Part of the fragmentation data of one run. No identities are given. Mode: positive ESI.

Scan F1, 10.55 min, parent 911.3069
m/z | интенсивность
577.5128 | 44
599.4989 | 39
601.5140 | 999
603.5290 | 594
606.8447 | 37
607.8478 | 42
608.8544 | 39
627.5297 | 34
883.7660 | 65
900.7956 | 65
911.3002 | 204

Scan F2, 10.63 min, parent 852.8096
m/z | интенсивность
551.4998 | 644
552.5040 | 466
553.5066 | 474
577.5156 | 999
578.5198 | 803
579.5226 | 952
850.7779 | 231

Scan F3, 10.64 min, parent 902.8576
m/z | интенсивность
265.2513 | 62
339.2878 | 50
577.5121 | 50
601.5150 | 102
603.5270 | 999
604.5582 | 119
604.9275 | 34
604.9670 | 45
605.1304 | 85
605.3217 | 84
605.5341 | 117
605.7133 | 33
629.5454 | 53
885.7814 | 202
899.9165 | 46

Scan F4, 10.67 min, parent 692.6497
m/z | интенсивность
369.3499 | 640
370.3537 | 999
371.3572 | 600
666.6115 | 42
673.5846 | 37

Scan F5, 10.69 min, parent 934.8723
m/z | интенсивность
102.1279 | 64
613.8832 | 58
881.7487 | 999
899.7246 | 51
917.8192 | 738
918.3475 | 72
934.8649 | 287

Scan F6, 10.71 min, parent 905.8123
m/z | интенсивность
602.5184 | 11
603.5264 | 49
604.5334 | 144
605.5382 | 247
606.5418 | 200
607.5532 | 19
608.5563 | 17
888.7942 | 21
905.8229 | 999

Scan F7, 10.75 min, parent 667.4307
m/z | интенсивность
147.1166 | 45
161.1321 | 51
243.2098 | 33
369.3494 | 979
370.3531 | 999

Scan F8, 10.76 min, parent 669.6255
m/z | интенсивность
147.1165 | 31
161.1320 | 34
369.3494 | 398
370.3532 | 999
371.3566 | 828
372.3600 | 357
667.6171 | 50
669.6230 | 476

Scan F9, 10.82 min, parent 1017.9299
m/z | интенсивность
369.3495 | 479
577.5143 | 16
591.5295 | 146
603.5303 | 70
617.5461 | 21
647.5702 | 17
649.5855 | 16
737.6890 | 16
890.8087 | 279
1017.9280 | 999

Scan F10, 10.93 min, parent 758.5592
m/z | интенсивность
184.0719 | 198
369.3493 | 118
370.3524 | 32
391.2812 | 30
478.3839 | 80
492.3989 | 34
579.5302 | 999
671.5721 | 184
758.5642 | 539

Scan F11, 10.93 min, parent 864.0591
m/z | интенсивность
184.0720 | 528
369.3496 | 96
370.3517 | 33
478.3900 | 69
564.5398 | 38
579.5304 | 883
671.5697 | 148
758.5651 | 661
786.5949 | 999

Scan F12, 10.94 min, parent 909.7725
m/z | интенсивность
577.5156 | 64
603.5312 | 520
605.5473 | 999
631.5622 | 74
904.8278 | 752
909.7836 | 413

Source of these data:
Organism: Homo sapiens
Study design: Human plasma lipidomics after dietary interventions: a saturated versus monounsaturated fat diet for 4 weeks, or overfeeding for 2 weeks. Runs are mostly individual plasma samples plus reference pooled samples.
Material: plasma
Data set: Metabolomics Workbench ST000668 - GNPS - Diet manipulation on the lipidome
